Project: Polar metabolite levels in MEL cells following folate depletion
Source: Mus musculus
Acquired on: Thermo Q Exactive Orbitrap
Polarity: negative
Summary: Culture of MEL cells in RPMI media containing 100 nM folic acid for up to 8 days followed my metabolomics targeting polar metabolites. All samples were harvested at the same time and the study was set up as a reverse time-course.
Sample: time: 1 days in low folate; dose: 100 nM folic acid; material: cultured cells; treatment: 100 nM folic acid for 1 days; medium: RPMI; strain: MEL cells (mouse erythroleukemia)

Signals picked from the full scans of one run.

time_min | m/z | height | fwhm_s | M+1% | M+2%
12.73 | 94.984 | 4.5e4 | 31 | - | -
12.73 | 147.067 | 2.9e4 | 161 | - | -
12.73 | 72.993 | 2.8e4 | 67 | - | -
12.73 | 233.155 | 2.8e4 | 138 | - | -
12.73 | 155.072 | 2.8e4 | 31 | - | -
12.73 | 235.171 | 2.7e4 | 12 | - | -
12.73 | 312.173 | 2.6e4 | 16 | - | -
12.73 | 132.031 | 2.5e4 | 26 | - | -
12.73 | 118.051 | 2.3e4 | 16 | - | -
12.73 | 118.023 | 2.2e4 | 19 | - | -
12.76 | 388.946 | 5.2e5 | 30 | 7 | -
12.76 | 110.025 | 3.3e5 | 147 | - | -
12.76 | 410.916 | 1.4e5 | 21 | 20 | 13
12.76 | 410.928 | 4.6e4 | 19 | - | -
12.76 | 140.036 | 3.7e4 | 288 | - | -
12.76 | 252.054 | 3.1e4 | 14 | - | -
12.76 | 207.013 | 2.7e4 | 16 | - | -
12.80 | 133.015 | 2.4e5 | 65 | - | -
12.80 | 258.922 | 1.0e5 | 321 | - | -
12.80 | 308.979 | 4.9e4 | 38 | - | -
12.80 | 175.032 | 3.7e4 | 61 | - | -
12.80 | 281.151 | 2.3e4 | 14 | - | -
12.84 | 349.043 | 4.9e5 | 14 | 16 | -
12.84 | 85.030 | 4.2e5 | 19 | - | -
12.84 | 276.984 | 1.9e5 | 14 | - | -
12.84 | 135.971 | 1.4e5 | 124 | - | -
12.84 | 354.961 | 8.6e4 | 16 | - | -
12.84 | 125.900 | 7.3e4 | 9 | - | -
12.84 | 73.030 | 6.4e4 | 21 | - | -
12.84 | 107.934 | 4.3e4 | 150 | - | -
12.84 | 275.987 | 4.1e4 | 16 | - | -
12.84 | 229.012 | 4.1e4 | 40 | - | -
12.84 | 130.999 | 3.1e4 | 30 | - | -
12.84 | 134.961 | 2.5e4 | 16 | - | -
12.84 | 353.965 | 2.4e4 | 12 | - | -
12.84 | 238.128 | 2.3e4 | 12 | - | -
12.88 | 122.968 | 1.3e5 | 45 | - | -
12.88 | 154.966 | 1.1e5 | 16 | - | -
12.88 | 117.056 | 2.8e4 | 31 | - | -
12.88 | 297.884 | 2.4e4 | 12 | - | -
12.92 | 197.987 | 3.6e5 | 17 | 9 | -
12.92 | 338.050 | 1.1e5 | 16 | - | -
12.92 | 175.017 | 5.0e4 | 29 | - | -
12.92 | 175.018 | 4.0e4 | 24 | - | -
12.92 | 114.937 | 3.6e4 | 47 | - | -
12.92 | 383.048 | 3.6e4 | 53 | - | -
12.92 | 185.082 | 3.3e4 | 171 | - | -
12.92 | 228.994 | 3.3e4 | 12 | - | -
12.92 | 467.084 | 2.8e4 | 9 | - | -
12.92 | 154.051 | 2.6e4 | 155 | - | -
12.92 | 152.989 | 2.6e4 | 21 | - | -
12.92 | 180.959 | 2.3e4 | 22 | - | -
12.96 | 90.972 | 4.1e5 | 12 | - | -
12.96 | 351.058 | 1.1e5 | 32 | - | -
12.96 | 253.003 | 5.7e4 | 33 | - | -
12.96 | 336.900 | 4.1e4 | 188 | - | -
12.96 | 326.044 | 3.3e4 | 11 | - | -
12.96 | 390.117 | 3.1e4 | 12 | - | -
12.96 | 404.133 | 2.5e4 | 12 | - | -
13.00 | 367.053 | 2.7e5 | 63 | - | -
13.00 | 219.052 | 4.0e4 | 28 | - | -
13.00 | 153.997 | 3.1e4 | 17 | - | -
13.00 | 102.028 | 2.7e4 | 31 | - | -
13.04 | 524.984 | 2.3e5 | 14 | 10 | -
13.04 | 546.954 | 1.8e5 | 20 | 26 | 16
13.04 | 78.959 | 1.2e5 | 10 | - | -
13.04 | 356.977 | 8.9e4 | 33 | - | -
13.04 | 272.973 | 8.5e4 | 20 | 29 | -
13.04 | 87.045 | 3.3e4 | 386 | - | -
13.04 | 314.887 | 2.3e4 | 17 | - | -
13.04 | 118.023 | 2.2e4 | 34 | - | -
13.06 | 440.073 | 6.1e4 | 15 | - | -
13.06 | 125.900 | 5.3e4 | 11 | - | -
13.06 | 373.972 | 4.9e4 | 20 | - | -
13.06 | 242.962 | 3.7e4 | 212 | - | -
13.06 | 166.015 | 2.7e4 | 222 | - | -
13.09 | 261.989 | 3.1e4 | 14 | - | -
13.09 | 370.022 | 2.6e4 | 14 | - | -
13.09 | 603.976 | 2.3e4 | 10 | - | -
13.11 | 78.959 | 1.8e5 | 12 | - | -
13.11 | 554.947 | 5.3e4 | 12 | 43 | -
13.11 | 289.011 | 4.6e4 | 14 | - | -
13.11 | 601.011 | 3.1e4 | 9 | - | -
13.11 | 376.101 | 3.0e4 | 13 | - | -
13.11 | 272.993 | 2.4e4 | 10 | - | -
13.11 | 150.002 | 2.3e4 | 128 | - | -
13.14 | 90.972 | 5.4e5 | 10 | - | -
13.14 | 579.030 | 4.8e5 | 14 | 17 | 8
13.14 | 272.472 | 2.7e5 | 13 | - | -
13.14 | 559.933 | 2.1e5 | 17 | 15 | -
13.14 | 565.935 | 1.9e5 | 17 | 30 | 18
13.14 | 362.052 | 1.6e5 | 15 | 13 | -
13.14 | 220.505 | 1.4e5 | 12 | - | -
13.14 | 278.999 | 8.8e4 | 58 | - | -
13.14 | 581.914 | 8.6e4 | 19 | - | -
13.14 | 244.047 | 7.7e4 | 12 | - | -
13.14 | 463.987 | 6.2e4 | 13 | - | -
13.14 | 551.944 | 5.2e4 | 10 | - | -
13.14 | 562.935 | 4.1e4 | 13 | - | -
13.14 | 279.462 | 4.1e4 | 19 | - | -
13.14 | 555.945 | 3.5e4 | 6 | - | -
13.14 | 603.896 | 3.4e4 | 16 | - | -
13.14 | 138.971 | 3.0e4 | 27 | - | -
13.14 | 260.489 | 3.0e4 | 12 | - | -
13.14 | 205.036 | 2.8e4 | 19 | - | -
13.14 | 573.926 | 2.7e4 | 9 | - | -
13.14 | 561.492 | 2.6e4 | 7 | - | -
13.14 | 374.969 | 2.5e4 | 19 | - | -
13.14 | 249.026 | 2.4e4 | 16 | - | -
13.14 | 128.072 | 2.3e4 | 19 | - | -
13.16 | 116.983 | 4.9e5 | 14 | 3 | -
13.16 | 532.969 | 1.3e5 | 10 | 44 | -
13.16 | 544.456 | 5.2e4 | 9 | - | -
13.16 | 587.917 | 5.0e4 | 15 | - | -
13.16 | 176.936 | 4.3e4 | 56 | - | -
13.16 | 641.933 | 3.4e4 | 13 | - | -
13.16 | 154.976 | 3.3e4 | 22 | - | -
13.16 | 256.903 | 3.2e4 | 46 | - | -
13.16 | 184.986 | 3.0e4 | 32 | - | -
13.16 | 158.926 | 2.4e4 | 15 | - | -
13.19 | 105.020 | 2.6e5 | 51 | - | -
13.19 | 154.088 | 2.9e4 | 177 | - | -
13.19 | 155.072 | 2.8e4 | 172 | - | -
13.19 | 389.987 | 2.6e4 | 33 | - | -
13.19 | 134.961 | 2.4e4 | 54 | - | -
13.19 | 295.997 | 2.4e4 | 15 | - | -
13.21 | 87.009 | 2.1e5 | 100 | - | -
13.21 | 158.994 | 4.8e4 | 30 | - | -
13.21 | 386.931 | 4.7e4 | 15 | - | -
13.21 | 323.063 | 4.3e4 | 12 | - | -
13.21 | 240.054 | 3.8e4 | 9 | - | -
13.21 | 498.511 | 3.0e4 | 10 | - | -
13.21 | 164.984 | 3.0e4 | 176 | - | -
13.21 | 259.046 | 2.5e4 | 17 | - | -
13.24 | 174.017 | 3.3e5 | 111 | - | -
13.24 | 265.149 | 7.5e4 | 269 | - | -
13.24 | 156.067 | 4.3e4 | 133 | - | -
13.24 | 168.013 | 3.8e4 | 369 | - | -
13.24 | 296.883 | 3.7e4 | 81 | - | -
13.24 | 497.032 | 3.3e4 | 12 | - | -
13.24 | 185.112 | 3.0e4 | 135 | - | -
13.24 | 501.218 | 2.9e4 | 21 | - | -
13.24 | 277.057 | 2.5e4 | 18 | - | -
13.26 | 475.050 | 1.4e5 | 12 | 19 | -
13.26 | 134.048 | 6.1e4 | 13 | - | -
13.26 | 408.900 | 2.5e4 | 16 | - | -
13.26 | 312.173 | 2.4e4 | 70 | - | -
13.26 | 225.526 | 2.2e4 | 9 | - | -
13.29 | 361.043 | 1.6e5 | 15 | - | -
13.29 | 136.965 | 1.1e5 | 8 | - | -
13.29 | 237.872 | 3.6e4 | 28 | - | -
13.29 | 238.871 | 3.5e4 | 31 | - | -
13.29 | 234.873 | 3.3e4 | 21 | - | -
13.29 | 167.047 | 2.4e4 | 25 | - | -
13.31 | 129.092 | 5.0e4 | 291 | - | -
13.31 | 240.872 | 4.5e4 | 24 | - | -
13.34 | 125.900 | 5.3e4 | 21 | - | -
13.34 | 497.974 | 4.4e4 | 17 | - | -
13.34 | 259.468 | 3.4e4 | 15 | - | -
13.34 | 141.020 | 2.9e4 | 53 | - | -
13.34 | 156.031 | 2.4e4 | 55 | - | -
13.36 | 272.884 | 6.9e4 | 73 | - | -
13.39 | 312.997 | 3.8e4 | 14 | - | -
13.39 | 336.879 | 2.9e4 | 12 | - | -
13.41 | 90.972 | 4.1e5 | 14 | - | -
13.41 | 136.965 | 2.7e5 | 12 | - | -
13.41 | 288.950 | 4.8e4 | 86 | - | -
13.44 | 117.020 | 3.5e5 | 24 | - | -
13.44 | 94.993 | 2.5e5 | 81 | - | -
13.44 | 314.909 | 2.8e4 | 9 | - | -
13.44 | 158.945 | 2.5e4 | 64 | - | -
13.46 | 134.048 | 6.0e4 | 18 | - | -
13.46 | 238.021 | 5.9e4 | 55 | - | -
13.46 | 205.000 | 2.3e4 | 35 | - | -
13.49 | 142.999 | 9.9e4 | 21 | - | -
13.49 | 207.013 | 3.6e4 | 81 | - | -
13.49 | 262.909 | 3.4e4 | 46 | - | -
13.49 | 94.978 | 3.2e4 | 25 | - | -
13.49 | 257.968 | 2.6e4 | 114 | - | -
13.51 | 226.997 | 1.1e5 | 55 | - | -
13.51 | 366.516 | 2.8e4 | 28 | - | -
13.59 | 347.027 | 1.0e5 | 24 | - | -
13.61 | 132.868 | 1.1e5 | 34 | - | -
13.61 | 175.017 | 3.9e4 | 40 | - | -
13.61 | 228.994 | 3.5e4 | 67 | - | -
13.61 | 206.951 | 2.9e4 | 66 | - | -
13.64 | 125.900 | 5.9e4 | 18 | - | -
13.64 | 298.915 | 5.9e4 | 60 | - | -
13.66 | 134.865 | 6.5e4 | 40 | - | -
13.66 | 194.940 | 3.1e4 | 101 | - | -
13.69 | 136.864 | 3.0e4 | 31 | - | -
13.71 | 279.471 | 7.9e4 | 15 | 22 | -
13.71 | 134.048 | 6.3e4 | 42 | - | -
13.71 | 125.900 | 5.9e4 | 9 | - | -
13.71 | 246.931 | 2.3e4 | 52 | - | -
13.74 | 94.993 | 2.4e5 | 10 | - | -
13.74 | 228.933 | 8.1e4 | 52 | - | -
13.74 | 537.980 | 5.8e4 | 18 | - | -
13.74 | 559.951 | 3.3e4 | 15 | - | -
13.76 | 153.113 | 2.2e5 | 19 | - | -
